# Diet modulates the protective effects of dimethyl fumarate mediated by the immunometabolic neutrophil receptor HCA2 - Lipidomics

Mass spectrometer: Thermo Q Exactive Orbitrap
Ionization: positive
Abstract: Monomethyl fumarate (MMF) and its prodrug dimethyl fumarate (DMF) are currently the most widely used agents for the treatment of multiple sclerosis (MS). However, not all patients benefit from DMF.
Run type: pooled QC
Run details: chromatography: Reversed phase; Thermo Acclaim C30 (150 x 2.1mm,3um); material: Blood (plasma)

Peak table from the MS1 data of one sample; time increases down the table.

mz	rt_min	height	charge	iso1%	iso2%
831.734	4.81	2.2e5	-	-	-
644.424	4.83	1.1e7	1	34	8
619.479	4.83	3.2e6	1	39	7
702.212	4.83	6.5e5	1	58	44
712.411	4.83	5.3e5	-	-	-
585.351	4.83	5.2e5	-	-	-
534.390	4.83	4.8e5	-	-	-
660.398	4.83	4.1e5	-	-	-
788.543	4.83	3.8e5	1	45	-
866.955	4.83	3.2e5	-	-	-
1046.417	4.83	3.1e5	-	-	-
910.981	4.83	3.1e5	-	-	-
871.146	4.83	2.8e5	-	-	-
843.549	4.83	2.5e5	-	-	-
683.505	4.83	2.4e5	-	-	-
957.108	4.83	2.2e5	-	-	-
413.264	4.87	5.4e5	-	-	-
379.280	4.87	3.1e5	-	-	-
928.590	4.87	2.6e5	-	-	-
880.565	4.87	2.4e5	-	-	-
902.177	4.87	2.2e5	-	-	-
858.151	4.87	2.1e5	-	-	-
645.494	4.91	1.7e6	1	39	-
667.476	4.91	8.4e5	1	40	-
884.566	4.91	2.3e5	1	75	-
968.366	4.91	2.3e5	-	-	-
979.372	4.91	2.3e5	-	-	-
875.762	4.91	2.2e5	-	-	-
1034.656	4.93	2.8e5	-	-	-
835.925	4.93	2.4e5	-	-	-
393.296	4.96	2.6e6	1	21	-
1316.728	4.96	6.0e5	1	66	-
853.538	4.96	3.2e5	-	-	-
1338.711	4.96	2.7e5	-	-	-
862.545	4.96	2.6e5	-	-	-
836.328	4.96	2.4e5	-	-	-
827.323	4.96	2.3e5	-	-	-
412.319	4.96	2.2e5	-	-	-
1011.612	4.98	8.9e5	1	57	-
336.324	4.98	4.9e5	-	-	-
401.340	4.98	3.3e5	-	-	-
1023.652	4.98	2.6e5	-	-	-
853.738	4.98	2.5e5	-	-	-
844.931	4.98	2.3e5	-	-	-
845.133	4.98	2.1e5	-	-	-
915.576	4.98	2.1e5	-	-	-
999.574	5.02	2.9e6	1	59	22
604.432	5.02	2.1e6	1	38	-
369.350	5.02	1.8e6	1	32	-
473.316	5.02	1.5e6	1	31	-
552.308	5.02	1.3e6	1	32	-
1006.659	5.02	1.3e6	1	65	24
784.213	5.02	7.2e5	-	-	-
495.298	5.02	4.6e5	-	-	-
368.423	5.02	4.1e5	-	-	-
818.316	5.02	3.4e5	-	-	-
994.620	5.02	3.3e5	1	67	56
443.101	5.02	3.0e5	-	-	-
648.458	5.02	2.9e5	-	-	-
818.517	5.02	2.8e5	-	-	-
809.511	5.02	2.7e5	-	-	-
836.127	5.02	2.6e5	-	-	-
800.906	5.02	2.6e5	-	-	-
774.491	5.02	2.6e5	-	-	-
511.374	5.02	2.5e5	-	-	-
783.095	5.02	2.5e5	-	-	-
856.284	5.02	2.4e5	-	-	-
814.556	5.02	2.4e5	-	-	-
809.713	5.02	2.4e5	-	-	-
827.523	5.02	2.3e5	-	-	-
800.705	5.02	2.3e5	-	-	-
1182.749	5.02	2.2e5	-	-	-
985.371	5.02	2.2e5	-	-	-
963.610	5.02	2.2e5	2	63	-
827.121	5.02	2.1e5	-	-	-
511.281	5.05	1.3e6	1	32	-
579.268	5.05	8.1e5	1	29	-
1067.561	5.05	7.7e5	1	54	-
866.217	5.05	5.9e5	1	72	55
1135.549	5.05	3.5e5	-	-	-
631.162	5.05	3.5e5	1	52	-
878.265	5.05	3.2e5	1	45	-
792.101	5.05	2.6e5	-	-	-
617.473	5.05	2.4e5	-	-	-
809.309	5.05	2.2e5	-	-	-
930.585	5.05	2.1e5	-	-	-
647.256	5.10	7.1e5	1	36	-
715.244	5.10	2.6e5	-	-	-
765.485	5.10	2.1e5	-	-	-
633.496	5.21	5.8e5	1	38	-
621.496	5.21	4.4e5	1	35	-
919.581	5.21	2.9e5	-	-	-
674.475	5.21	2.4e5	-	-	-
934.640	5.25	5.2e6	1	59	21
939.595	5.25	4.8e6	1	63	24
955.568	5.25	4.4e6	1	65	25
536.407	5.25	4.1e5	-	-	-
1024.156	5.25	4.1e5	-	-	-
1035.162	5.25	3.9e5	-	-	-
389.973	5.25	3.1e5	-	-	-
1046.168	5.25	3.0e5	-	-	-
1058.184	5.25	3.0e5	2	64	-
897.565	5.25	2.9e5	-	-	-
1045.919	5.25	2.7e5	-	-	-
871.549	5.25	2.5e5	-	-	-
875.556	5.25	2.5e5	-	-	-
665.522	5.25	2.5e5	-	-	-
1068.686	5.25	2.3e5	2	107	-
849.544	5.25	2.3e5	-	-	-
919.330	5.25	2.2e5	2	64	-
1138.726	5.25	2.2e5	-	-	-
921.351	5.25	2.2e5	-	-	-
969.374	5.29	5.6e5	-	-	-
1013.654	5.29	5.4e5	-	-	-
914.342	5.29	4.0e5	-	-	-
1012.649	5.29	2.5e5	-	-	-
831.532	5.29	2.4e5	-	-	-
876.820	5.29	2.2e5	-	-	-
592.433	5.31	6.9e5	1	34	-
979.879	5.31	5.6e5	2	93	-
1013.400	5.31	3.8e5	-	-	-
990.633	5.31	3.7e5	2	165	-
1034.911	5.31	3.3e5	2	93	-
1058.434	5.31	2.4e5	-	-	-
566.417	5.34	1.3e6	1	34	-
958.117	5.34	6.3e5	-	-	-
991.387	5.34	4.9e5	-	-	-
979.625	5.34	3.6e5	2	173	-
924.594	5.34	3.4e5	-	-	-
910.344	5.34	2.9e5	-	-	-
854.808	5.34	2.5e5	-	-	-
899.087	5.34	2.5e5	-	-	-
564.438	5.38	1.4e6	1	33	-
1002.143	5.38	5.8e5	-	-	-
935.853	5.38	5.2e5	2	92	-
1001.893	5.38	4.6e5	2	101	-
1047.176	5.38	4.4e5	-	-	-
968.620	5.38	4.0e5	-	-	-
866.068	5.38	3.6e5	-	-	-
1023.905	5.38	3.5e5	2	112	-
843.802	5.38	3.0e5	-	-	-
876.568	5.38	2.8e5	2	114	-
663.506	5.38	2.6e5	-	-	-
588.399	5.38	2.4e5	-	-	-
586.420	5.38	2.2e5	-	-	-
1183.761	5.38	2.1e5	-	-	-
538.422	5.40	4.6e6	1	32	6
1014.157	5.40	7.6e5	-	-	-
560.404	5.40	7.0e5	1	27	-
957.866	5.40	5.8e5	2	93	-
968.873	5.40	5.6e5	-	-	-
946.860	5.40	5.3e5	-	-	-
1024.660	5.40	5.2e5	2	117	-
1013.149	5.40	5.0e5	-	-	-
1035.666	5.40	4.7e5	2	116	-
1012.899	5.40	4.6e5	-	-	-
1046.925	5.40	4.3e5	2	67	-
946.609	5.40	4.1e5	2	149	-
899.337	5.40	3.7e5	-	-	-
935.601	5.40	3.4e5	-	-	-
902.583	5.40	3.0e5	-	-	-
810.782	5.40	2.9e5	-	-	-
1094.700	5.40	2.4e5	-	-	-
865.815	5.40	2.4e5	-	-	-
1056.923	5.40	2.2e5	-	-	-
991.893	5.44	9.3e5	2	69	-
1003.151	5.44	7.5e5	-	-	-
1013.906	5.44	6.3e5	2	93	-
990.886	5.44	5.7e5	-	-	-
855.061	5.44	4.2e5	-	-	-
821.789	5.44	2.9e5	-	-	-
891.575	5.44	2.1e5	-	-	-
1002.899	5.48	7.0e5	2	83	-
969.124	5.48	6.0e5	2	123	-
451.339	5.48	5.2e5	-	-	-
981.640	5.48	5.2e5	-	-	-
924.846	5.48	5.1e5	-	-	-
992.646	5.48	4.7e5	-	-	-
832.795	5.48	3.2e5	-	-	-
870.066	5.48	2.2e5	-	-	-
700.493	5.50	5.2e5	1	42	-
947.362	5.50	5.1e5	-	-	-
510.451	5.50	3.9e5	-	-	-
1014.659	5.50	3.7e5	-	-	-
777.763	5.50	2.2e5	-	-	-
980.886	5.54	8.9e5	2	73	-
992.144	5.54	8.8e5	-	-	-
969.880	5.54	8.6e5	1	30	-
936.104	5.54	6.1e5	2	102	-
948.370	5.54	5.8e5	-	-	-
590.454	5.54	5.3e5	1	35	-
925.098	5.54	5.1e5	-	-	-
937.615	5.54	3.7e5	-	-	-
790.559	5.54	3.2e5	-	-	-
684.502	5.54	3.0e5	-	-	-
832.546	5.54	2.9e5	2	160	-
788.769	5.54	2.4e5	-	-	-
970.131	5.56	9.1e5	1	15	-
948.622	5.56	4.6e5	-	-	-
970.634	5.56	4.5e5	-	-	-
